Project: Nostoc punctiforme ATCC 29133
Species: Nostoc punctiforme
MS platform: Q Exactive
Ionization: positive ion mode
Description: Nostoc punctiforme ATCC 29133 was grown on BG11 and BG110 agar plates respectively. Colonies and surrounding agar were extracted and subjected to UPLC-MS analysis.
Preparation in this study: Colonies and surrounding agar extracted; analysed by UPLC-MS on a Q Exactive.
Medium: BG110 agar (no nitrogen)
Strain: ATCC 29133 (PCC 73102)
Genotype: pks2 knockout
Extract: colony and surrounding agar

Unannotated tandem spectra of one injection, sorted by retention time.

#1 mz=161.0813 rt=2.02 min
mass_to_charge: [55.9351, 57.9354, 59.0498, 80.9454, 84.9602, 101.9500, 114.9563, 117.9796, 119.9606, 128.9504, 132.9665, 135.9449, 137.9702, 139.9818]
i: [18, 12, 10, 10, 27, 100, 44, 12, 24, 27, 20, 12, 11, 37]

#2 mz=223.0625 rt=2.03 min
mass_to_charge: [101.9501, 113.9637, 119.9602, 132.9585, 137.9636, 141.9583, 153.9588, 155.9743, 156.9828, 159.9456, 159.9685, 174.9927, 177.9560, 200.9719]
i: [16, 11, 8, 8, 8, 7, 9, 100, 31, 9, 7, 10, 71, 29]

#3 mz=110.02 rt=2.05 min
mass_to_charge: [56.9655, 67.0548, 72.9377, 77.9992, 79.0183, 86.0068, 87.0044, 88.0046, 88.0235, 96.0096, 97.0097]
i: [6, 2, 3, 4, 9, 4, 100, 10, 9, 19, 7]

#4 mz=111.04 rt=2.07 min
mass_to_charge: [56.9655, 67.0549, 70.0131, 72.9377, 77.9993, 79.0183, 87.0044, 88.0046, 88.0235, 89.0023, 96.0097, 97.0098, 98.0075, 111.0439]
i: [10, 3, 1, 3, 5, 15, 100, 9, 14, 3, 21, 7, 4, 3]

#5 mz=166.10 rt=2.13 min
mass_to_charge: [84.9601, 102.9705, 116.9663, 120.9809, 124.0869, 125.0712, 125.9862, 139.9819, 140.9820, 141.9784, 142.9663, 142.9787, 143.9965, 166.0971]
i: [100, 19, 3, 6, 18, 2, 5, 4, 2, 5, 2, 2, 9, 9]

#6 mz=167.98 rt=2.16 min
mass_to_charge: [81.0703, 84.9601, 102.9705, 107.0857, 116.9663, 120.9809, 124.0869, 125.9861, 128.9507, 139.9820, 143.9965, 146.9612, 166.0971, 167.9767]
i: [3, 100, 22, 5, 7, 8, 15, 5, 5, 7, 8, 5, 6, 14]

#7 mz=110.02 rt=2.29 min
mass_to_charge: [56.9655, 68.9828, 70.0132, 77.9992, 79.0183, 86.0069, 87.0044, 88.0046, 88.0235, 96.0096, 97.0098, 100.0247, 100.0502, 105.0035]
i: [38, 6, 6, 5, 59, 5, 100, 8, 49, 15, 6, 11, 11, 11]

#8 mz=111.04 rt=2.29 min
mass_to_charge: [56.9655, 68.9828, 70.0132, 77.9992, 79.0183, 87.0044, 88.0044, 88.0235, 96.0096, 97.0098, 97.0286, 100.0246, 100.0502, 105.0034]
i: [41, 6, 8, 5, 67, 100, 8, 52, 14, 6, 4, 11, 15, 12]

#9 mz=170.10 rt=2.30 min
mass_to_charge: [84.9601, 88.9530, 100.0246, 110.0088, 118.0349, 128.0192, 129.0203, 130.0165, 145.0092, 146.0295, 147.0319, 148.0266, 163.0197, 170.0961]
i: [4, 4, 9, 14, 5, 100, 17, 18, 9, 31, 5, 6, 7, 11]

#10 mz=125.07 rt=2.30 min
mass_to_charge: [56.9655, 82.0143, 83.0147, 84.0117, 84.9601, 100.0246, 100.0502, 101.0254, 102.0221, 102.9705, 118.0349, 119.0360, 120.0326, 125.0709]
i: [4, 11, 3, 4, 100, 22, 5, 6, 8, 6, 6, 2, 2, 5]

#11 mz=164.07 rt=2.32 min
mass_to_charge: [82.0142, 83.0147, 84.9601, 100.0246, 101.0253, 102.0222, 116.9662, 118.0349, 119.0358, 123.0403, 139.9818, 141.0505, 142.0347, 145.0091]
i: [26, 3, 15, 100, 13, 4, 2, 46, 7, 7, 13, 4, 3, 6]

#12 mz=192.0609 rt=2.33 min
mass_to_charge: [68.9827, 82.0142, 86.9930, 100.0246, 105.0034, 105.9631, 107.9600, 110.0088, 118.0349, 128.0192, 129.0202, 130.0163, 146.0295, 147.0306]
i: [2, 4, 4, 12, 4, 5, 4, 13, 6, 100, 15, 4, 26, 4]

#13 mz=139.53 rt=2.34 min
mass_to_charge: [56.9655, 68.9827, 82.0142, 84.9601, 86.9930, 97.9915, 100.0245, 110.0088, 116.9659, 118.0349, 123.0400, 128.0191, 129.0202, 130.0164]
i: [11, 1, 50, 2, 1, 1, 100, 3, 2, 27, 2, 11, 2, 1]

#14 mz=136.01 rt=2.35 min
mass_to_charge: [56.9655, 81.0703, 84.9601, 91.0546, 100.0246, 102.9705, 105.0034, 110.0088, 114.0219, 118.0349, 120.9808, 128.0192, 129.0202, 130.0165]
i: [7, 5, 100, 5, 16, 16, 6, 5, 6, 11, 5, 52, 8, 7]

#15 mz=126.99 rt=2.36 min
mass_to_charge: [56.9655, 68.9525, 68.9827, 82.0142, 84.0118, 84.9601, 85.9635, 86.9931, 100.0246, 102.0222, 102.9704, 105.0035, 110.0088, 118.0349]
i: [5, 1, 44, 41, 1, 100, 2, 33, 46, 2, 4, 13, 23, 7]

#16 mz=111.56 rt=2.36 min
mass_to_charge: [56.9655, 68.9827, 70.0131, 70.9803, 79.0183, 82.0142, 86.9931, 87.0045, 88.0235, 97.0287, 100.0247, 100.0502, 102.0219, 105.0037]
i: [63, 36, 14, 9, 100, 21, 24, 6, 83, 5, 18, 28, 5, 8]

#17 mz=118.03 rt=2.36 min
mass_to_charge: [56.9655, 58.9985, 67.9523, 68.9527, 71.0296, 72.0284, 72.0814, 77.0088, 82.0142, 83.0148, 100.0246, 101.0253, 102.0220, 108.0389]
i: [16, 5, 1, 10, 1, 2, 1, 3, 31, 4, 100, 14, 1, 3]

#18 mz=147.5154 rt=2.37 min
mass_to_charge: [68.9827, 82.0142, 84.9601, 86.9930, 88.9530, 100.0246, 102.0221, 105.0034, 110.0088, 112.0062, 118.0349, 128.0192, 129.0202, 130.0165]
i: [8, 10, 32, 12, 17, 19, 4, 10, 23, 5, 8, 100, 20, 25]

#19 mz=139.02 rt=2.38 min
mass_to_charge: [56.9655, 68.9526, 68.9827, 82.0142, 84.9601, 86.9930, 97.9916, 100.0246, 110.0087, 116.9661, 118.0349, 128.0191, 129.0202, 130.0163]
i: [100, 10, 9, 35, 31, 10, 10, 72, 19, 7, 20, 96, 11, 12]

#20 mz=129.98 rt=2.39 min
mass_to_charge: [68.9827, 69.9835, 70.9803, 82.0142, 84.0118, 86.9931, 88.9529, 88.9906, 100.0246, 101.0253, 102.0221, 105.0034, 110.0089, 128.0192]
i: [95, 21, 27, 81, 27, 70, 19, 19, 85, 22, 25, 27, 39, 100]

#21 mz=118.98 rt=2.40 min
mass_to_charge: [56.9655, 58.9985, 67.9523, 68.9527, 79.0183, 82.0142, 83.0148, 84.0117, 84.9601, 88.0235, 100.0246, 101.0253, 102.0221, 108.0390]
i: [5, 6, 2, 29, 3, 36, 5, 7, 6, 5, 100, 15, 20, 5]

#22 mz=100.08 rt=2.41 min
mass_to_charge: [56.9655, 58.0295, 58.9983, 60.9584, 69.0341, 70.0132, 71.0296, 78.0374, 79.0183, 82.0143, 83.0150, 88.0235, 90.0200, 97.0286]
i: [100, 2, 1, 3, 1, 8, 1, 1, 47, 12, 1, 38, 1, 2]

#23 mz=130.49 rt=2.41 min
mass_to_charge: [68.9527, 69.9835, 70.9803, 83.0148, 84.0117, 84.9600, 87.9938, 88.9530, 88.9906, 101.0253, 102.0221, 107.0010, 111.0097, 112.0064]
i: [33, 50, 73, 45, 73, 33, 44, 63, 65, 60, 100, 32, 22, 36]

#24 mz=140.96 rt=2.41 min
mass_to_charge: [56.9655, 68.9527, 82.0142, 83.0148, 96.9722, 100.0246, 101.0253, 110.0089, 112.9670, 118.0349, 119.0357, 128.0191, 129.0205, 130.0166]
i: [11, 3, 58, 8, 4, 100, 13, 3, 2, 22, 3, 12, 2, 2]

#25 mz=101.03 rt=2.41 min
mass_to_charge: [56.9655, 60.9583, 70.0131, 79.0183, 82.0142, 88.0235, 97.0287]
i: [100, 1, 11, 56, 5, 41, 2]

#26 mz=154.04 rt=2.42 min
mass_to_charge: [69.9833, 70.9803, 83.0148, 84.0117, 88.9906, 101.0253, 102.0221, 111.0096, 112.0063, 120.0323, 128.0190, 129.0202, 130.0165, 148.0264]
i: [7, 18, 12, 29, 14, 12, 31, 16, 39, 6, 14, 47, 100, 9]

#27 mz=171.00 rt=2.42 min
mass_to_charge: [68.9827, 82.0142, 84.9601, 88.9529, 100.0246, 110.0088, 111.0096, 112.0063, 128.0191, 129.0202, 130.0165, 146.0294, 147.0317, 148.0266]
i: [4, 7, 35, 25, 9, 32, 9, 12, 100, 29, 40, 16, 5, 6]

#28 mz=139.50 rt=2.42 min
mass_to_charge: [56.9655, 68.9527, 68.9828, 82.0142, 84.9601, 96.9721, 97.9916, 99.9353, 100.0246, 110.0087, 112.9669, 118.0349, 128.0191, 129.0202]
i: [24, 4, 2, 58, 6, 3, 3, 2, 100, 3, 2, 23, 14, 2]

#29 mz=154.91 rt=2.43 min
mass_to_charge: [70.9803, 84.0117, 84.9600, 88.9906, 100.0245, 102.0221, 107.0009, 110.0088, 112.0062, 128.0191, 130.0165, 131.0201, 148.0267, 154.9070]
i: [15, 26, 10, 15, 7, 30, 7, 6, 29, 23, 100, 6, 12, 7]

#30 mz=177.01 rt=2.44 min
mass_to_charge: [84.9601, 92.9499, 128.9506, 129.0202, 130.0165, 131.0013, 137.9707, 146.9610, 148.0267, 149.0118, 153.9555, 154.9687, 167.0222, 177.0066]
i: [20, 11, 18, 15, 31, 18, 10, 28, 12, 100, 13, 10, 40, 11]

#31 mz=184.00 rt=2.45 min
mass_to_charge: [84.9601, 96.9722, 101.9501, 102.9705, 112.9669, 113.9637, 119.9604, 125.9862, 140.9614, 143.9965, 145.0092, 154.9069, 158.9718, 162.0069]
i: [100, 4, 18, 8, 4, 5, 5, 28, 2, 17, 2, 3, 2, 3]

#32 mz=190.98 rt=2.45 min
mass_to_charge: [84.9601, 86.9929, 100.0246, 105.9631, 107.9600, 110.0088, 118.0349, 118.9838, 127.9891, 128.0191, 146.0295, 149.9524, 151.0349, 167.9629]
i: [7, 2, 6, 17, 2, 15, 2, 3, 4, 100, 22, 6, 3, 5]

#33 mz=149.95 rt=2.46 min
mass_to_charge: [68.9827, 82.0141, 84.9601, 86.9930, 100.0245, 105.0033, 110.0087, 118.0349, 128.0191, 129.0201, 146.0294]
i: [13, 22, 1, 10, 26, 4, 37, 4, 100, 1, 11]

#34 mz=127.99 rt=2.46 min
mass_to_charge: [56.9655, 68.9526, 68.9827, 69.9834, 82.0142, 83.0147, 84.9601, 86.9931, 100.0246, 101.0252, 102.9706, 105.0034, 110.0087, 118.0348]
i: [6, 9, 63, 8, 61, 7, 100, 50, 67, 9, 6, 19, 31, 12]

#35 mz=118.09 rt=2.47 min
mass_to_charge: [56.9655, 58.0658, 58.9984, 67.9524, 68.9527, 72.0284, 72.0813, 77.0089, 82.0142, 100.0246, 101.0253, 102.0221, 108.0389, 118.0863]
i: [20, 4, 5, 4, 39, 3, 8, 4, 25, 100, 14, 4, 4, 58]

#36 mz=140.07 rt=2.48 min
mass_to_charge: [56.9655, 68.9527, 74.0969, 82.0142, 84.9601, 97.9917, 100.0246, 101.0253, 112.9669, 116.9660, 117.9457, 118.0349, 128.0190, 140.0679]
i: [18, 4, 15, 43, 5, 3, 100, 5, 3, 6, 2, 31, 7, 36]

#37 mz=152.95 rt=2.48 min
mass_to_charge: [68.9827, 82.0142, 84.0120, 86.9931, 100.0246, 101.0256, 102.0221, 110.0088, 111.0097, 112.0064, 128.0192, 129.0200, 130.0165, 146.0296]
i: [19, 26, 10, 17, 31, 7, 12, 38, 9, 12, 100, 28, 34, 17]

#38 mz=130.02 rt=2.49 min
mass_to_charge: [68.9525, 68.9827, 70.9803, 82.0142, 86.9930, 88.9905, 100.0245, 101.0252, 102.0220, 105.0033, 110.0088, 118.0349, 128.0190, 130.0164]
i: [28, 68, 24, 62, 73, 29, 84, 27, 34, 37, 26, 25, 100, 44]

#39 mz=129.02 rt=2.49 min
mass_to_charge: [68.9527, 68.9827, 69.9835, 70.9803, 82.0142, 86.9931, 87.9937, 100.0245, 101.0251, 102.0220, 105.0034, 110.0087, 118.0348, 129.0203]
i: [22, 79, 14, 14, 73, 76, 15, 100, 17, 20, 46, 33, 27, 22]

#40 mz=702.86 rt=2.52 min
mass_to_charge: [90.9769, 158.9636, 159.9668, 226.9507, 227.9542]
i: [67, 92, 2, 100, 4]

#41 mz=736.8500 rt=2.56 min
mass_to_charge: [106.9507, 122.9244, 158.9636, 174.9375, 226.9507, 227.9541, 228.9547, 242.9246, 258.8985, 294.9381, 362.9250, 430.9123]
i: [2, 2, 39, 2, 100, 4, 1, 4, 1, 4, 14, 5]

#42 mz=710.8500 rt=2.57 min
mass_to_charge: [106.9507, 108.9488, 158.9637, 159.9665, 174.9375, 226.9507, 227.9541, 242.9246, 244.9228, 294.9382, 310.9111, 362.9253, 378.8998, 430.9122]
i: [14, 2, 36, 1, 13, 100, 4, 34, 3, 3, 2, 14, 2, 4]

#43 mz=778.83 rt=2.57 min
mass_to_charge: [158.9636, 174.9376, 226.9508, 227.9541, 242.9246, 244.9235, 294.9379, 304.8939, 310.9119, 362.9251, 363.9288, 378.8989, 430.9126, 446.8860]
i: [27, 9, 100, 4, 35, 3, 5, 1, 2, 24, 1, 5, 11, 1]

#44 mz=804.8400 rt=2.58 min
mass_to_charge: [122.9244, 158.9636, 174.9376, 226.9507, 227.9542, 228.9553, 242.9246, 244.9231, 258.8983, 294.9379, 362.9251, 363.9286, 430.9125, 498.8985]
i: [3, 32, 2, 100, 4, 1, 7, 1, 2, 6, 25, 2, 12, 1]

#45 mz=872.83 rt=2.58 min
mass_to_charge: [122.9244, 158.9636, 174.9375, 226.9508, 227.9540, 242.9246, 244.9228, 258.8987, 294.9380, 362.9251, 363.9284, 430.9125, 431.9154, 498.9001]
i: [2, 29, 2, 100, 4, 10, 2, 3, 7, 34, 2, 21, 1, 3]

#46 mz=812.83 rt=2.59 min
mass_to_charge: [158.9637, 174.9376, 226.9508, 227.9541, 228.9550, 242.9247, 244.9233, 294.9380, 310.9120, 362.9251, 363.9291, 378.8992, 430.9125, 446.8862]
i: [27, 9, 100, 4, 1, 36, 3, 7, 3, 30, 2, 6, 14, 2]

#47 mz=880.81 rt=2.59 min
mass_to_charge: [158.9637, 174.9376, 226.9508, 227.9543, 242.9247, 244.9230, 294.9378, 310.9120, 362.9251, 363.9281, 378.8991, 430.9126, 446.8872, 498.8997]
i: [25, 9, 100, 3, 35, 3, 8, 3, 40, 3, 10, 26, 5, 4]

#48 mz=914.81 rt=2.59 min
mass_to_charge: [158.9636, 174.9376, 226.9507, 227.9539, 242.9246, 244.9229, 294.9380, 310.9119, 362.9250, 363.9276, 378.8990, 430.9125, 446.8862, 498.8996]
i: [25, 9, 100, 4, 35, 3, 8, 4, 44, 3, 11, 36, 7, 5]

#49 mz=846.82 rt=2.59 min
mass_to_charge: [158.9636, 174.9375, 226.9507, 227.9541, 242.9246, 244.9231, 294.9381, 310.9116, 362.9249, 363.9282, 378.8988, 430.9124, 446.8862, 498.8978]
i: [26, 9, 100, 4, 36, 3, 7, 3, 36, 2, 8, 19, 4, 2]

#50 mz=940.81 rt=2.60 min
mass_to_charge: [158.9636, 174.9377, 226.9507, 227.9540, 242.9247, 244.9230, 258.8985, 294.9377, 362.9250, 363.9282, 430.9124, 431.9156, 498.8993, 566.8868]
i: [28, 3, 100, 4, 16, 2, 4, 8, 40, 2, 33, 2, 6, 3]

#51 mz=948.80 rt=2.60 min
mass_to_charge: [158.9636, 174.9376, 226.9507, 227.9541, 242.9246, 294.9377, 310.9116, 362.9250, 378.8989, 430.9124, 431.9152, 446.8866, 498.9000, 566.8868]
i: [25, 8, 100, 3, 36, 9, 4, 50, 12, 43, 3, 8, 8, 4]

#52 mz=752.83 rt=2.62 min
mass_to_charge: [106.9507, 122.9244, 158.9636, 174.9375, 190.9113, 226.9508, 242.9246, 244.9230, 258.8984, 294.9379, 310.9119, 362.9250, 378.8991, 430.9123]
i: [23, 21, 30, 22, 4, 100, 79, 6, 9, 5, 4, 21, 10, 7]

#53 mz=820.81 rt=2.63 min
mass_to_charge: [122.9244, 158.9637, 174.9375, 226.9508, 227.9545, 242.9246, 244.9230, 258.8986, 294.9382, 310.9118, 362.9250, 378.8989, 430.9126, 446.8871]
i: [14, 25, 17, 100, 3, 80, 6, 10, 7, 6, 34, 19, 16, 7]

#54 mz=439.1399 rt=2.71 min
mass_to_charge: [90.9770, 164.9201, 277.0885, 278.0918, 347.0928, 439.1408]
i: [2, 1, 59, 6, 1, 100]

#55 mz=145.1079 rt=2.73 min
mass_to_charge: [60.0563, 60.0814, 84.9602, 86.0605, 87.0445, 87.0637, 100.1124, 103.0869, 128.0818, 129.0858, 145.1081]
i: [14, 2, 10, 100, 5, 4, 1, 1, 34, 2, 34]

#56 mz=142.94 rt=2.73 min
mass_to_charge: [55.0549, 83.0859, 84.9601, 86.0604, 97.0399, 97.1013, 98.0603, 100.0244, 100.0511, 102.9704, 113.9639, 118.0347, 125.0347, 142.9382]
i: [4, 3, 100, 11, 4, 3, 4, 4, 5, 14, 6, 4, 3, 27]

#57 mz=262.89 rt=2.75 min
mass_to_charge: [98.9843, 118.0863, 142.9382, 144.9333, 145.1079, 164.9201, 166.9148]
i: [1, 2, 50, 1, 3, 100, 2]

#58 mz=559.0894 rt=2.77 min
mass_to_charge: [128.0701, 142.9384, 164.9201, 173.0917, 180.8938, 277.0885, 278.0911, 296.8627, 439.1409, 440.1445, 441.1437]
i: [1, 2, 11, 5, 1, 18, 2, 1, 100, 19, 1]

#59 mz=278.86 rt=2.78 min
mass_to_charge: [98.9844, 142.9383, 149.0231, 150.0264, 158.9122, 160.0966, 164.9202, 180.8941, 213.9220, 236.1123, 254.9091, 272.9195, 277.0571, 277.0886]
i: [2, 2, 100, 9, 20, 2, 2, 24, 5, 8, 2, 2, 2, 55]

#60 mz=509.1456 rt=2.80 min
mass_to_charge: [142.9384, 158.9120, 164.9200, 203.0522, 267.8822, 277.0887, 296.8628, 311.0683, 329.0834, 330.0878, 347.0942, 391.0222, 413.0020, 509.1465]
i: [5, 5, 6, 36, 6, 9, 3, 4, 100, 16, 4, 7, 6, 63]
